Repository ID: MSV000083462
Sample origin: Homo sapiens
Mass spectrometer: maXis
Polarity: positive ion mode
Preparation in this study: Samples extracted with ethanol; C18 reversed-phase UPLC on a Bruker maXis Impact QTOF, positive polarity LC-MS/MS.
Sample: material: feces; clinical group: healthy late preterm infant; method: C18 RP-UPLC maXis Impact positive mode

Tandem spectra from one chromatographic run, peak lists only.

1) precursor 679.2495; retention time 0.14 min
337.0357 3
337.1050 65
338.1051 11
365.1359 100
366.1389 28
367.1400 4
391.0798 3
602.0218 3
622.0373 3

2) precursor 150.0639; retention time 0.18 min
77.0396 18
95.0508 29
99.0026 5
105.0352 100

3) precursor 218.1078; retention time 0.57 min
95.0608 69
105.0345 62
160.9926 21
179.0014 29
197.0148 59
215.0224 100
216.1365 19
218.1098 45

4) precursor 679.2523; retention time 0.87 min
243.0992 2
337.1050 54
338.1082 10
339.1104 4
365.0595 3
365.1361 100
366.1402 26
367.1379 4
391.0905 3
622.0328 3

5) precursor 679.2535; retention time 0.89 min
267.0554 3
337.1059 50
338.1095 9
339.1169 3
365.1367 100
366.1435 27
367.1251 3
391.0888 3
622.0310 4

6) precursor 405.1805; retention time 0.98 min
143.1067 2
181.0545 8
199.0647 39
200.0673 3
217.0754 100
218.0794 9
219.0748 2
227.0600 10
235.0858 33
236.0941 3
245.0706 79
246.0717 7
263.0806 42
264.0837 4
341.1633 4

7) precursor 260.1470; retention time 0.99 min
107.0863 5
109.0410 3
118.0475 24
125.0959 10
127.0521 18
143.1068 6
144.0632 20
145.0179 3
147.0335 3
151.0707 8
159.0322 3
162.0817 13
163.0282 3
171.0864 100
173.0503 5
180.0916 58
181.0540 5
191.0599 6
199.0650 21
217.0754 51
218.0783 6
235.0860 12

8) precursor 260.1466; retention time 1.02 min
107.0855 6
109.0436 5
118.0472 28
125.0980 15
127.0067 4
127.0539 15
143.1065 10
144.0634 21
147.0364 4
151.0698 5
155.0381 5
162.0796 7
171.0866 100
173.0518 4
177.0409 4
180.0915 64
181.0546 3
199.0654 21
200.0667 4
217.0753 55
218.0818 7
235.0858 11

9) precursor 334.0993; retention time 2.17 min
105.0349 30
149.0615 100
150.0643 9
215.0275 2
275.1104 5

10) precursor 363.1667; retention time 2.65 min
105.0333 1
243.0581 1
305.1604 31
306.1645 4
307.1676 1
335.0580 1
363.1672 100

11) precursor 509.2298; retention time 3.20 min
84.0464 15
126.0571 71
138.0583 25
144.0688 6
181.0519 12
186.0799 7
204.0904 31
211.0790 10
263.1276 8
265.1100 21
265.1463 35
266.0871 6
267.1145 8
267.1617 100
268.1622 23
277.1270 12
281.1403 9
283.1590 14
295.1411 13
337.1124 10
451.2249 25
509.2278 78

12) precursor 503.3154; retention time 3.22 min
87.0472 7
89.0621 88
90.0665 3
103.0422 3
107.0716 4
126.0555 3
131.0731 3
133.0888 100
134.0910 5
149.0624 2
177.0238 3
177.1147 21
178.1175 3
221.1376 3
239.1529 3
241.1106 3
251.1327 4
261.1076 3
265.1063 2
265.1465 5
269.1937 3
277.1123 3

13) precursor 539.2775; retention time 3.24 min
481.2700 11
482.2745 2
539.2775 100

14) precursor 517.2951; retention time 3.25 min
87.0472 35
89.0632 82
103.0412 100
103.0795 10
104.0464 7
131.0723 18
133.0887 98
134.0922 7
147.0688 14
167.0781 6
177.1156 23
181.0559 15
182.0559 9
187.0748 6
229.0826 7
249.1174 32
265.1115 7
265.1493 18
267.1619 14
275.0865 11
337.1104 13
475.1472 7

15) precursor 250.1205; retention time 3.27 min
91.0567 24
119.0512 21
128.0650 42
129.0721 75
131.0880 29
136.0791 100
141.0729 49
142.0802 43
144.0600 53
145.0670 27
146.0747 21
157.0679 51
158.0761 28
159.0836 78
161.0633 24
170.0766 40
171.0833 32
173.0627 26
175.0790 21
187.0785 36
203.0746 55
204.0820 50

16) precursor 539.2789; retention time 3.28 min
95.0531 2
155.0719 3
181.0538 48
182.0572 6
199.0628 3
219.1082 4
249.1168 8
265.1447 2
267.1662 3
277.1119 5
279.1246 2
283.1581 5
293.1409 4
295.1566 3
325.0978 5
337.1125 6
479.2566 50
480.2596 9
481.2679 7
495.1597 2
537.2996 100
539.2797 60

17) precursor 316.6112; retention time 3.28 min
98.9776 3
105.0363 32
106.0394 4
116.9898 2
135.0005 3
149.0629 100
150.0664 13
151.0408 3
159.0019 2
159.0843 3
167.0732 6
181.0535 4
187.0784 5
219.1058 2
249.1173 7

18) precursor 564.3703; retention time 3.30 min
87.0460 4
89.0625 58
90.0657 2
107.0727 2
131.0730 5
133.0892 100
134.0928 7
175.1004 5
177.1159 44
178.1189 4
221.1428 8
265.1690 4
283.1822 2
337.1117 3
503.3173 2
547.3426 21
548.3477 6
564.3712 6

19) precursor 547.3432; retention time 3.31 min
87.0464 6
89.0624 90
90.0664 4
126.0249 3
131.0736 5
133.0891 100
134.0919 10
160.0453 4
175.1008 4
177.1157 34
221.1418 2
249.1152 4
293.1464 3
319.2468 3
333.2296 4
337.1084 6
337.2587 5
412.2943 6
458.2458 3
476.2529 3
494.2666 3
545.2147 3

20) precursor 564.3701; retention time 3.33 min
87.0473 8
89.0626 74
103.0413 32
131.0738 7
133.0890 100
134.0926 11
147.0698 7
175.1017 8
177.1159 35
178.1193 6
221.1432 9
249.1171 20
267.1635 20
301.1370 6
319.1116 6
321.1432 6
337.1120 16
468.2953 6
469.3262 7
547.3420 21
548.3452 6
564.3663 6

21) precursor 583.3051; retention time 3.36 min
267.1621 100
268.1650 14
269.1702 3
337.1118 11
338.1179 4
339.1855 2
523.2836 6
525.2989 4
581.3253 21
583.3062 63

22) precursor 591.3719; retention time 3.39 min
87.0464 9
89.0625 81
90.0651 3
103.0414 5
107.0716 2
131.0735 5
133.0891 100
134.0930 7
175.0998 5
177.1161 36
178.1181 3
221.1446 6
265.1671 2
267.1624 6
275.0952 6
301.1316 2

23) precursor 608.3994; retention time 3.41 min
87.0470 6
89.0623 54
90.0666 5
103.0416 11
131.0717 6
133.0894 100
134.0931 7
175.1010 4
177.1157 40
178.1204 4
221.1451 8
267.1623 98
268.1663 14
301.1375 5
363.1460 3
365.1454 15
366.1473 5
367.1805 3
367.2139 4
591.3721 18
592.3761 5
608.4012 6

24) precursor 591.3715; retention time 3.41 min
87.0470 8
89.0623 82
103.0426 7
126.0277 13
133.0891 100
134.0938 10
147.1175 6
151.0450 6
177.1148 27
181.0544 9
221.1427 8
253.1950 7
267.1615 37
275.0956 13
301.1349 7
319.1245 8
337.1093 10
346.1311 8
347.1510 6
349.1715 11
351.1792 7
381.0958 7

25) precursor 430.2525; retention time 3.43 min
81.0726 4
84.0841 3
99.0470 6
102.0936 5
115.0422 11
121.1048 3
123.1198 20
124.1236 3
159.0694 35
160.0718 2
176.0963 5
216.1281 100
217.1318 10
242.1442 6
301.1395 3
430.2531 11

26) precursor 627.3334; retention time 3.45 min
181.0558 4
267.1650 4
285.1368 4
365.1448 6
468.2325 4
478.0115 4
486.2401 11
487.2445 4
504.2508 24
505.2565 7
542.0193 12
567.3097 22
568.3195 4
569.3190 4
585.2830 3
611.2567 20
612.2476 4
623.0413 4
624.0460 94
625.0493 21
625.3511 100
627.3337 77

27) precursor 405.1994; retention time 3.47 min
105.0392 4
124.0534 5
131.0541 4
133.0681 5
145.1055 3
152.0522 3
153.0572 3
161.0630 11
163.0774 14
165.0909 3
167.0738 100
168.0790 12
169.0796 3
175.0800 4
178.0792 3
179.0725 4
181.0869 5
192.0823 3
193.0908 12
197.1186 4
205.0881 3
219.1031 5

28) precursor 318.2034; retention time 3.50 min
81.0745 5
93.0735 11
105.0381 44
105.0728 5
106.0400 13
119.0880 9
121.1064 6
131.0917 7
133.0778 5
135.1213 6
145.1004 7
149.0627 100
150.0668 90
151.0696 9
163.1163 11
167.0382 28
174.0979 6
193.0918 14
245.0742 7
301.1251 6
302.2143 6
316.2148 6

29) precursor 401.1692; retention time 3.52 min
149.0616 4
159.0830 6
159.1209 4
167.0754 17
211.0982 100
212.1027 14
217.0919 11
229.0953 15
231.0916 5
245.0739 11
247.1056 12
249.0975 9
263.0853 14
272.1563 11
315.0909 9
330.1187 6
337.1711 7
355.1792 7
365.1642 5
383.1730 15
384.1808 5
399.2023 6

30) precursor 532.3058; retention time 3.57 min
126.0254 56
133.1036 10
157.1057 16
159.1214 15
197.1378 16
199.1525 9
208.0683 28
209.1372 15
211.1528 11
225.1686 14
227.1475 20
229.1644 12
253.1645 16
281.2331 14
317.2335 33
335.2450 100
336.2485 29
353.2570 30
460.2618 91
461.2662 31
478.2711 36
479.2754 11
